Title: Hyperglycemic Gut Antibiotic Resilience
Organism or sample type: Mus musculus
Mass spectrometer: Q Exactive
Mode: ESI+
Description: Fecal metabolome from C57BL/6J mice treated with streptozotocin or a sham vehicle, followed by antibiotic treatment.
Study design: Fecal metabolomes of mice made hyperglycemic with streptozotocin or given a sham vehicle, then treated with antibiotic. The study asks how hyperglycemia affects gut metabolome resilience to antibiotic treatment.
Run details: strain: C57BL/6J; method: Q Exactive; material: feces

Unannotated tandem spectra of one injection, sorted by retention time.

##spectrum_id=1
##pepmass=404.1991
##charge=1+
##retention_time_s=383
m/z	Intensity [%]
69.0322	17.33
83.0474	6.08
85.0267	3.89
91.0527	4.52
93.0682	20.14
105.0679	100.00
119.0467	5.50
121.0626	33.45
129.0519	4.52
147.0626	4.17
176.8383	3.08
267.1173	4.62
387.1728	4.23
392.7638	2.99

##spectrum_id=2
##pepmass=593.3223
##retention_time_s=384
m/z	Intensity [%]
120.0784	4.82
121.0867	3.04
124.0733	23.12
136.0732	5.42
138.0888	4.21
164.0675	7.75
180.0984	100.00
211.1192	3.03
285.1538	6.96
303.1642	50.73
343.1598	12.88
344.1656	23.06
468.2415	7.93
593.3241	11.77

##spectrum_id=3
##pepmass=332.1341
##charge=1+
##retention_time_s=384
m/z	Intensity [%]
69.0686	7.75
100.9194	5.14
139.1095	5.33
189.0447	4.72
203.0570	8.42
205.0732	11.79
231.0518	17.85
231.0896	7.45
245.1041	38.01
259.1858	11.64
268.1374	6.77
279.8673	5.09
288.1449	40.67
332.1341	100.00

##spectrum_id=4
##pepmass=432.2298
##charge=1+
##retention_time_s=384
m/z	Intensity [%]
64.0008	5.06
69.0323	7.92
80.0638	5.57
83.0474	5.55
91.0523	6.99
93.0680	16.56
105.0679	100.00
107.0840	6.00
113.0576	4.70
119.0469	17.99
119.0830	13.70
121.0629	30.27
267.1181	10.11
387.1727	8.40

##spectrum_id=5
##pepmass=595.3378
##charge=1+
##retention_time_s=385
m/z	Intensity [%]
120.0785	3.75
121.0862	2.19
124.0733	10.71
138.0886	6.24
166.0827	2.01
180.0984	100.00
303.1644	28.83
305.1801	4.98
470.2546	2.78

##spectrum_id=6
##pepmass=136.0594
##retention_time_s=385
m/z	Intensity [%]
53.0179	1.24
74.0335	1.39
91.0525	40.99
94.0382	1.83
119.0329	4.37
136.0592	100.00

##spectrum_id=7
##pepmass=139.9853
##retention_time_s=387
m/z	Intensity [%]
50.0265	3.36
57.9340	23.50
77.8904	4.02
98.9823	6.31
116.9696	100.00
122.0577	4.42
139.9852	6.02

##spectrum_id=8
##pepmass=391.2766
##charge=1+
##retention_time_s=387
m/z	Intensity [%]
81.0684	27.73
93.0679	20.67
95.0837	21.48
105.0679	18.59
109.0989	18.44
145.0986	75.54
149.0202	27.22
149.1296	20.24
199.1441	19.06
201.1598	20.18
309.2516	100.00
337.2450	24.18
355.2560	83.40
373.2672	47.92

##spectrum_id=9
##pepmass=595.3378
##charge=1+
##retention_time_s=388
m/z	Intensity [%]
83.0839	2.04
120.0785	3.90
124.0733	12.55
138.0890	6.16
180.0984	100.00
303.1643	29.10
305.1791	5.00
345.1748	2.73
470.2549	2.46

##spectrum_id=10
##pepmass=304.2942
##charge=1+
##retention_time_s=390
m/z	Intensity [%]
58.0643	33.91
62.9145	2.10
91.0525	100.00
113.0578	5.39
212.2330	21.40
304.2942	83.50

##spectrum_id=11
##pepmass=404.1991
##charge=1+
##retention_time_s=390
m/z	Intensity [%]
69.0324	15.00
83.0476	5.34
85.0265	4.59
91.0525	5.33
93.0682	20.61
105.0679	100.00
111.0422	4.36
119.0471	3.99
121.0625	46.14
129.0522	6.70
147.0624	5.01
172.1622	2.95
267.1184	4.64
268.3209	3.16

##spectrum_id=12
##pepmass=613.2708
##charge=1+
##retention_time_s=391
m/z	Intensity [%]
119.0834	10.47
126.0195	65.19
157.0982	9.82
159.1139	16.63
199.1438	17.40
208.0602	13.62
209.1284	25.98
227.1379	17.66
319.2363	18.54
337.2451	36.04
462.2576	100.00
480.2688	62.94
498.2780	45.75
516.2899	15.88

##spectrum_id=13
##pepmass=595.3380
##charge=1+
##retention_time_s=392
m/z	Intensity [%]
83.0838	2.15
120.0784	4.60
121.0862	2.49
124.0736	11.21
138.0889	5.12
180.0984	100.00
303.1645	26.22
305.1794	4.31
345.1734	2.32
470.2545	2.84

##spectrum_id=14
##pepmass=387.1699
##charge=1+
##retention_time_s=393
m/z	Intensity [%]
57.0690	2.62
79.0527	3.38
83.0475	3.12
103.0525	2.22
105.0679	100.00
121.0626	2.84
175.0121	11.49
331.1238	10.03

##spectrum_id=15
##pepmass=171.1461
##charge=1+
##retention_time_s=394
m/z	Intensity [%]
55.0534	21.17
72.0430	100.00
83.0839	26.95
89.0692	86.87
171.1459	86.18

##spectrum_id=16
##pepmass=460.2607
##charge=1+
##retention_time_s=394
m/z	Intensity [%]
69.0322	4.10
85.0268	2.42
91.0525	3.67
107.0835	13.24
119.0834	100.00
135.0779	21.81
147.0624	2.24
281.1333	3.30
415.2038	7.24

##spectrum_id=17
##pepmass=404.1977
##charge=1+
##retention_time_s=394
m/z	Intensity [%]
69.0322	14.49
79.0528	4.28
83.0476	6.40
93.0681	17.03
105.0679	100.00
111.0420	4.66
119.0466	4.94
121.0624	43.41
129.0521	7.27
147.0625	6.37
267.1164	3.35
298.8884	3.21
387.1794	7.81
401.3411	3.47

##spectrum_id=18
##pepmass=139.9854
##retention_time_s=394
m/z	Intensity [%]
57.9339	27.73
67.8989	3.31
98.9826	5.40
116.9698	100.00
139.9854	5.04

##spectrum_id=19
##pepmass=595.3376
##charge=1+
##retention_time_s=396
m/z	Intensity [%]
120.0784	4.47
121.0864	2.46
124.0734	11.36
138.0889	5.44
180.0985	100.00
303.1642	27.69
305.1804	5.33
470.2536	2.00

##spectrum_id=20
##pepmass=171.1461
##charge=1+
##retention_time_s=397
m/z	Intensity [%]
55.0535	23.63
72.0430	100.00
83.0840	32.45
89.0692	80.13
171.1459	82.86

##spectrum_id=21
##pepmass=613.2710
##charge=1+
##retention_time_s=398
m/z	Intensity [%]
126.0197	69.19
145.0986	14.39
159.1136	11.71
199.1446	12.98
208.0597	17.99
209.1280	25.81
227.1386	18.59
227.1748	11.08
319.2365	27.10
337.2445	33.20
462.2583	100.00
480.2686	45.07
498.2791	41.41
516.2874	18.88

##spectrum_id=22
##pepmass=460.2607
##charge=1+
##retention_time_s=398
m/z	Intensity [%]
69.0322	4.78
91.0524	3.88
105.0679	2.36
107.0835	14.00
119.0833	100.00
129.0516	2.23
135.0777	21.02
281.1327	4.51
415.2039	7.12

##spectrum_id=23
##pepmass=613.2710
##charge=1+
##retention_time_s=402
m/z	Intensity [%]
126.0195	62.74
157.0980	16.11
185.1292	12.26
199.1448	14.25
208.0602	13.70
209.1285	20.29
213.1600	17.26
227.1387	22.02
319.2363	16.74
337.2459	39.50
462.2572	100.00
480.2682	56.98
498.2791	49.98
516.2876	23.05

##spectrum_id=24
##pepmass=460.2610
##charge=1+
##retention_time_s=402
m/z	Intensity [%]
69.0322	6.42
69.8849	3.56
75.9053	2.79
81.0319	3.20
83.0480	4.16
91.0527	5.22
107.0836	14.29
119.0834	100.00
135.0780	14.65
171.8814	3.61
234.9004	3.59
303.3104	3.28
415.2034	8.58

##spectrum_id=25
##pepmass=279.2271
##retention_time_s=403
m/z	Intensity [%]
95.0473	2.26
171.0325	3.09
173.0482	11.99
201.0425	48.74
219.0527	100.00
279.2241	2.52

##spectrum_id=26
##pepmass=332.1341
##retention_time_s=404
m/z	Intensity [%]
69.0688	6.30
121.0990	7.90
149.0568	7.48
195.1642	6.07
203.0583	8.41
203.1226	9.60
204.0657	10.15
205.0734	6.28
231.0532	10.37
235.9829	5.79
245.1039	32.15
268.1397	6.48
288.1458	39.53
332.1339	100.00

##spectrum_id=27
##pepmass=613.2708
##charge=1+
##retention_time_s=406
m/z	Intensity [%]
119.0833	11.76
126.0197	69.09
133.0987	12.42
159.1138	14.60
185.1292	13.49
199.1440	12.02
209.1292	22.57
227.1391	16.28
319.2352	22.29
337.2464	34.84
462.2573	100.00
480.2702	55.47
498.2777	45.95
516.2874	17.81

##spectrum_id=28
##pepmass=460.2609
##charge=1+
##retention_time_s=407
m/z	Intensity [%]
69.0322	5.60
91.0526	4.59
107.0836	15.20
108.0112	2.61
119.0833	100.00
129.0524	2.97
135.0777	23.45
415.2028	5.62

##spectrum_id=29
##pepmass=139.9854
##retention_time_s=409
m/z	Intensity [%]
54.0715	3.60
57.9339	35.57
87.0995	3.44
98.8671	3.60
116.9697	100.00

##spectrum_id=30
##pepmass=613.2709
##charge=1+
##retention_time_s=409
m/z	Intensity [%]
107.0832	11.69
119.0834	11.79
126.0198	64.55
157.0986	10.78
159.1139	11.81
208.0602	14.10
209.1286	21.11
227.1385	14.18
319.2357	14.86
337.2463	29.96
462.2591	100.00
480.2669	57.08
498.2780	41.46
516.2898	13.62

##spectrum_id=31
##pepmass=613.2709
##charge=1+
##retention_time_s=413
m/z	Intensity [%]
105.0680	10.09
126.0194	50.29
157.0985	9.79
171.1132	10.16
199.1451	11.36
208.0601	13.66
209.1292	13.01
227.1389	9.17
227.1737	10.19
319.2363	19.21
337.2448	34.30
462.2577	100.00
480.2671	44.85
498.2766	39.28

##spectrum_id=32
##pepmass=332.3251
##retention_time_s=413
m/z	Intensity [%]
58.0643	39.40
88.0737	5.28
91.0525	100.00
95.0836	5.62
161.0269	5.01
203.0557	5.29
204.0649	13.96
208.0929	9.17
231.0524	13.35
231.0890	9.33
240.2634	26.76
245.1036	24.28
288.1453	35.11
332.3246	97.85

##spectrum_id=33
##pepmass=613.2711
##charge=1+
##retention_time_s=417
m/z	Intensity [%]
81.0683	11.75
107.0832	14.36
126.0194	52.29
199.1442	13.17
208.0599	12.37
209.1286	24.24
213.1599	13.12
227.1382	17.04
319.2359	23.30
337.2471	26.54
462.2579	100.00
480.2673	46.56
498.2784	40.89
516.2910	20.92

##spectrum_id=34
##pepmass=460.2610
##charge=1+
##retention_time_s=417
m/z	Intensity [%]
58.0297	4.04
69.0322	6.45
91.0528	7.37
105.0677	4.21
107.0836	14.54
119.0833	100.00
135.0779	17.22
232.9708	5.16
415.2007	8.20

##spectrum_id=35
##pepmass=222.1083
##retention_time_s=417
m/z	Intensity [%]
58.0643	62.99
91.0525	39.16
107.0471	16.16
118.0388	20.59
119.0469	51.66
135.0414	49.61
163.0361	28.08
178.1194	36.77
222.1081	100.00

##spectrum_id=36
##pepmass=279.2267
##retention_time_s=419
m/z	Intensity [%]
95.0473	2.63
171.0324	3.16
173.0482	12.93
183.0321	2.36
201.0424	52.15
219.0526	100.00

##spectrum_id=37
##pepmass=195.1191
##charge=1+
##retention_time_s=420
m/z	Intensity [%]
89.0579	100.00
133.0835	22.01
138.0638	11.66
138.1351	6.02
195.1172	11.61

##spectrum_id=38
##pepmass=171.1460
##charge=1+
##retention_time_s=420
m/z	Intensity [%]
55.0534	19.58
72.0430	100.00
83.0839	27.69
89.0692	95.12
171.1458	95.95

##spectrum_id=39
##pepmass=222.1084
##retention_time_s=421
m/z	Intensity [%]
58.0642	57.47
59.0719	12.72
72.0791	6.13
91.0524	41.58
107.0468	12.56
118.0391	21.78
119.0468	59.28
135.0414	44.09
142.9326	6.52
157.9295	7.61
160.1645	6.85
163.0355	21.78
178.1191	34.35
222.1081	100.00

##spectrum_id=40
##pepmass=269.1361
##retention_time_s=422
m/z	Intensity [%]
57.0692	13.64
79.0528	6.09
86.0948	100.00
93.0682	10.62
95.0841	6.38
120.0552	43.85
121.0624	6.87
128.0149	5.64
145.8169	5.55
233.1602	18.90
251.1963	14.59
269.1363	20.12

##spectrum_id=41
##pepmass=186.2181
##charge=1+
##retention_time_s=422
m/z	Intensity [%]
57.0690	10.65
59.9395	3.09
74.0947	3.96
100.9652	2.63
114.9537	2.11
115.9518	4.61
116.9498	3.20
118.9651	7.24
119.9725	5.33
121.9639	3.46
130.1566	16.78
133.9618	2.24
186.2181	100.00

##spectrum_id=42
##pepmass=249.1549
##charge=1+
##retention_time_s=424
m/z	Intensity [%]
52.9947	2.15
58.0643	6.94
62.8875	2.03
86.0948	100.00
249.1548	12.45

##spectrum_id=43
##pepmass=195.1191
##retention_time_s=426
m/z	Intensity [%]
89.0580	100.00
133.0836	24.99
136.0450	8.69
137.0669	6.65
138.0629	7.77
195.1179	15.88

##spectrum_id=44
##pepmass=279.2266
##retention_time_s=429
m/z	Intensity [%]
95.0026	2.04
95.0471	2.73
154.0746	2.18
171.0326	2.62
173.0481	13.82
201.0424	51.64
219.0526	100.00
279.2257	2.03

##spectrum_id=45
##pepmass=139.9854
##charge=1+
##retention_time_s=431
m/z	Intensity [%]
56.8980	2.77
57.9340	28.00
98.9595	3.49
98.9822	21.96
116.9697	100.00
122.0575	3.93
139.9850	4.59

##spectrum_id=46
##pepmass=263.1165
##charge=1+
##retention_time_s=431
m/z	Intensity [%]
58.9941	7.79
86.0950	7.77
91.0524	44.29
103.1156	6.52
128.0503	100.00
145.0769	7.13
263.1154	50.10

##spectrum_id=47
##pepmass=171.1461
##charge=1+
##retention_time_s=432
m/z	Intensity [%]
55.0535	26.68
72.0430	100.00
83.0839	29.37
89.0692	77.54
171.1458	87.79

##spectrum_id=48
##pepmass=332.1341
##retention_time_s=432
m/z	Intensity [%]
91.0334	4.59
91.0526	9.25
121.0993	7.71
203.0578	6.92
205.0726	7.81
224.9105	5.93
231.0520	22.66
231.0887	6.35
245.1029	25.37
282.1376	5.43
288.1451	25.46
332.1338	100.00

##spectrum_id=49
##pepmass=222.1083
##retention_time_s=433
m/z	Intensity [%]
58.0644	45.75
72.0712	5.47
91.0526	44.58
107.0471	8.24
118.0390	14.99
119.0467	54.83
135.0418	37.79
163.0356	20.89
178.1188	25.39
222.1082	100.00

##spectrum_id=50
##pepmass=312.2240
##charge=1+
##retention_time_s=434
m/z	Intensity [%]
98.9823	100.00
155.0436	14.10
211.1054	13.39
267.1666	12.68

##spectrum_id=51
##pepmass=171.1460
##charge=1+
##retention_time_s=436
m/z	Intensity [%]
55.0534	17.97
72.0430	100.00
83.0838	24.34
89.0692	76.22
171.1458	78.76

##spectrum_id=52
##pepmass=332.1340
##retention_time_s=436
m/z	Intensity [%]
68.0636	4.69
95.0831	5.33
170.7930	6.30
203.0573	7.63
204.0652	7.86
231.0513	15.67
231.0884	6.82
245.1040	24.96
288.1447	32.08
317.6743	6.52
332.1338	100.00

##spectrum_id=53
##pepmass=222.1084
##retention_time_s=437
m/z	Intensity [%]
58.0643	54.20
59.0720	6.53
72.0791	5.84
91.0525	35.60
118.0391	17.14
119.0470	51.22
135.0416	33.62
148.0837	6.66
163.0354	23.36
178.1193	31.86
222.1083	100.00

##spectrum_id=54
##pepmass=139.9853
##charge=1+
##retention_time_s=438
m/z	Intensity [%]
57.9339	12.23
98.9823	100.00
116.9697	38.23
116.9925	3.52

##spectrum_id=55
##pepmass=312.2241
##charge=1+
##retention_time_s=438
m/z	Intensity [%]
60.0798	3.09
98.9822	100.00
155.0437	15.80
211.1051	13.06
267.1672	11.74

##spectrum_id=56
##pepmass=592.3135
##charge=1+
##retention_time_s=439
m/z	Intensity [%]
108.0789	24.54
122.0941	23.77
166.0826	9.45
167.0914	26.29
180.0983	42.36
271.1382	9.67
273.1537	13.15
299.1331	68.41
301.1484	100.00
302.1516	12.35
394.2045	15.55
466.2232	54.59
467.2310	57.28
592.3138	92.38

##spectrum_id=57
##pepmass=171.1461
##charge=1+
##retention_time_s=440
m/z	Intensity [%]
55.0535	27.08
72.0430	100.00
83.0839	30.35
89.0692	99.27
171.1459	96.00

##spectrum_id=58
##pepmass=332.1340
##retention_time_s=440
m/z	Intensity [%]
62.9552	4.61
81.0681	5.56
81.9703	5.08
95.0836	7.70
203.0578	8.69
203.1227	5.94
204.0660	7.64
205.0733	9.00
231.0519	13.20
245.1040	32.57
288.1450	35.30
332.1341	100.00

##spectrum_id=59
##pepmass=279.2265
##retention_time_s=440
m/z	Intensity [%]
53.0380	2.63
95.0474	4.13
128.0596	2.06
171.0327	2.78
173.0480	13.03
183.0318	2.42
201.0425	48.01
219.0527	100.00

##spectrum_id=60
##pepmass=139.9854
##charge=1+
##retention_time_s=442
m/z	Intensity [%]
57.9339	27.86
71.9776	3.08
98.9823	100.00
116.9697	94.04
132.8681	3.77

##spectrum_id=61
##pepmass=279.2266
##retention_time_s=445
m/z	Intensity [%]
95.0474	5.32
128.0597	2.16
171.0322	2.98
173.0482	12.57
201.0425	51.11
219.0527	100.00

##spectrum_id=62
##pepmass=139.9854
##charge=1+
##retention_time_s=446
m/z	Intensity [%]
57.9340	31.62
83.0492	2.36
85.8991	2.71
98.9824	56.01
116.9698	100.00
139.9860	3.04

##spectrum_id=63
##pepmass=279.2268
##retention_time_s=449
m/z	Intensity [%]
95.0473	6.29
171.0324	3.10
173.0482	13.03
201.0425	49.64
219.0527	100.00

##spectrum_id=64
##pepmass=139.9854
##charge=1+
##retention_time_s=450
m/z	Intensity [%]
57.9339	32.96
70.0634	3.88
80.0473	3.06
98.9824	38.48
116.9697	100.00
131.1543	2.95
139.9850	5.58

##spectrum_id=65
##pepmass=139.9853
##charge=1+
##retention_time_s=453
m/z	Intensity [%]
57.9340	36.79
98.9597	4.39
98.9824	46.34
116.9697	100.00
136.0931	2.88
139.9858	3.88

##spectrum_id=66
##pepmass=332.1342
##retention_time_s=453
m/z	Intensity [%]
53.0052	5.29
81.0683	4.76
117.0741	5.34
165.8870	6.44
203.0578	10.21
203.1251	6.04
204.0661	7.18
205.0726	7.61
231.0527	16.11
231.0891	7.07
245.1043	32.45
250.2523	5.88
288.1452	38.67
332.1335	100.00

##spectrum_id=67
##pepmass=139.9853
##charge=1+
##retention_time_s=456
m/z	Intensity [%]
57.9339	34.25
67.0532	3.20
98.9823	93.55
116.9697	100.00

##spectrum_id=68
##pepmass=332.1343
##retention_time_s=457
m/z	Intensity [%]
62.0233	4.92
62.0272	6.79
77.9798	5.51
123.1102	7.15
203.0578	12.20
213.0719	6.49
231.0520	22.77
245.1042	30.71
288.1456	31.64
332.1336	100.00

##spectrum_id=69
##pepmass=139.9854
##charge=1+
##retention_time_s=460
m/z	Intensity [%]
57.9339	37.72
60.9240	2.58
75.9437	2.76
98.9823	40.50
116.9697	100.00
137.0013	3.35

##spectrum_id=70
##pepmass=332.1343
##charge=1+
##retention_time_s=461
m/z	Intensity [%]
63.0420	5.31
97.8920	5.87
101.0039	5.70
136.0534	6.94
205.0747	10.56
231.0519	20.61
231.0889	9.37
245.1040	36.33
288.1434	35.33
332.1342	100.00

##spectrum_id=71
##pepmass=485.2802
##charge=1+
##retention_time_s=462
m/z	Intensity [%]
57.0690	5.33
69.0686	3.10
91.0525	33.62
98.9824	2.45
105.0679	10.21
133.0987	100.00
149.0929	4.65
233.8774	2.56
313.2671	8.72

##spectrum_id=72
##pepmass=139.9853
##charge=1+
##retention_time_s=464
m/z	Intensity [%]
57.9340	30.03
58.0643	3.16
61.9528	2.94
82.9156	3.05
98.9597	2.95
98.9820	23.67
116.9697	100.00
139.9850	4.25

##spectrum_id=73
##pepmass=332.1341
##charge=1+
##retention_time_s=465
m/z	Intensity [%]
50.0779	3.95
54.0307	6.68
107.0687	5.99
204.0652	7.20
205.0739	7.45
219.1153	6.04
231.0516	16.31
231.0877	7.48
245.1042	28.05
288.1451	32.37
332.1335	100.00

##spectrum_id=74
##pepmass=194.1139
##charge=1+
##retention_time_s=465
m/z	Intensity [%]
56.8967	4.60
58.0642	27.47
70.0994	4.75
107.0471	13.49
135.0415	100.00
147.9117	5.39
194.1136	88.38

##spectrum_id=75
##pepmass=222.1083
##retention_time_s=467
m/z	Intensity [%]
58.0642	67.82
59.0720	10.68
71.0834	8.26
91.0523	42.46
107.0469	13.04
118.0392	16.48
119.0470	43.53
135.0413	42.09
139.9182	7.35
163.0351	16.21
176.8898	6.68
178.1187	38.99
222.1082	100.00

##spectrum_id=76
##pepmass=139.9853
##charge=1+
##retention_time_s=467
m/z	Intensity [%]
57.9339	29.71
60.0296	2.71
98.9588	5.54
98.9824	29.79
116.9697	100.00

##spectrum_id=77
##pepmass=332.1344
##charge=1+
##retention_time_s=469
m/z	Intensity [%]
74.8858	4.39
106.9333	5.08
119.8340	5.22
191.2049	4.98
203.0585	11.01
204.0670	6.01
231.0521	21.00
245.1033	21.91
288.1457	30.86
332.1336	100.00

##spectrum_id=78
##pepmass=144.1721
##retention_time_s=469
m/z	Intensity [%]
57.0691	2.62
62.9280	36.65
88.1103	2.77
102.1256	3.35
103.9535	3.49
121.9638	100.00
144.1719	14.07

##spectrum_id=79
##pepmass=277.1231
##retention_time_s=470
m/z	Intensity [%]
60.9174	4.08
68.9960	4.46
105.0162	14.73
105.0312	4.13
111.0054	6.16
115.0364	7.00
124.0871	4.73
129.0157	15.21
133.0474	25.78
139.0002	5.36
157.0465	100.00
203.0864	7.12

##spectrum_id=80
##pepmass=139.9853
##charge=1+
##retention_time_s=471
m/z	Intensity [%]
57.9338	35.21
58.0644	3.83
98.9596	5.23
98.9821	29.79
116.9696	100.00
139.9858	5.40

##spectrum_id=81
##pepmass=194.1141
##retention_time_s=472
m/z	Intensity [%]
54.0284	5.50
58.0643	15.73
95.0304	5.95
98.9482	6.68
99.0185	5.89
107.0470	16.99
135.0416	94.82
149.0571	14.33
164.9806	6.77
174.9342	6.62
194.1141	100.00

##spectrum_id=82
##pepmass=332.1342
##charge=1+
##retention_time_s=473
m/z	Intensity [%]
82.0340	5.72
203.0575	7.28
205.0731	10.36
231.0516	20.25
245.1034	22.89
288.1447	23.77
332.1339	100.00

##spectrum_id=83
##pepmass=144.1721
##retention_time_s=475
m/z	Intensity [%]
57.0690	2.24
62.9280	39.62
88.1106	2.79
102.1258	3.00
103.9535	3.56
121.9639	100.00
144.1719	15.08

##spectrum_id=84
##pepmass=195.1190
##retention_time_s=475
m/z	Intensity [%]
54.9843	5.27
89.0580	100.00
90.1022	6.62
133.0833	13.83
136.0451	8.33
195.1170	13.43

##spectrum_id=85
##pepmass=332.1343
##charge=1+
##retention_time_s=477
m/z	Intensity [%]
139.1098	6.16
190.9129	5.77
203.0571	8.54
205.0727	11.16
231.0518	21.44
245.1024	31.91
288.1455	25.88
300.0244	6.10
322.7383	5.81
332.1339	100.00

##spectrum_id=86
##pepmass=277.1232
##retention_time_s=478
m/z	Intensity [%]
58.0852	3.05
61.9012	3.79
68.0479	3.76
68.9958	7.04
86.0916	4.15
105.0161	8.28
111.0052	5.52
115.0375	6.98
129.0159	15.67
133.0473	24.24
138.9995	4.86
157.0466	100.00
203.0878	8.83
215.8516	3.97

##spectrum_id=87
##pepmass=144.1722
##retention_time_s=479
m/z	Intensity [%]
57.0690	2.07
62.9280	37.01
88.1105	2.76
102.1259	2.73
103.9534	3.86
121.9639	100.00
144.1719	13.93

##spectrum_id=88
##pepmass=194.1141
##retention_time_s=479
m/z	Intensity [%]
50.0379	4.61
58.0643	18.40
59.0720	5.73
107.0471	13.12
135.0414	100.00
194.1139	90.04

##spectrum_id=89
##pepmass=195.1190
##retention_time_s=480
m/z	Intensity [%]
89.0580	100.00
133.0833	18.84
138.0644	7.15
177.1236	7.13
195.1185	14.95

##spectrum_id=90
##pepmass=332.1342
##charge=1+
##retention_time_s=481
m/z	Intensity [%]
57.0575	4.90
60.0459	4.22
65.0415	4.74
70.0638	4.32
79.9661	5.16
139.1091	6.05
150.9928	4.75
205.0729	9.25
231.0526	24.04
245.1029	16.74
288.1461	37.96
314.1243	7.06
332.1338	100.00

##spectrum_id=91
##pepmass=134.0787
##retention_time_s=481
m/z	Intensity [%]
56.0487	14.14
57.0327	29.81
86.0586	27.29
104.0686	12.83
116.0684	19.90
134.0785	100.00
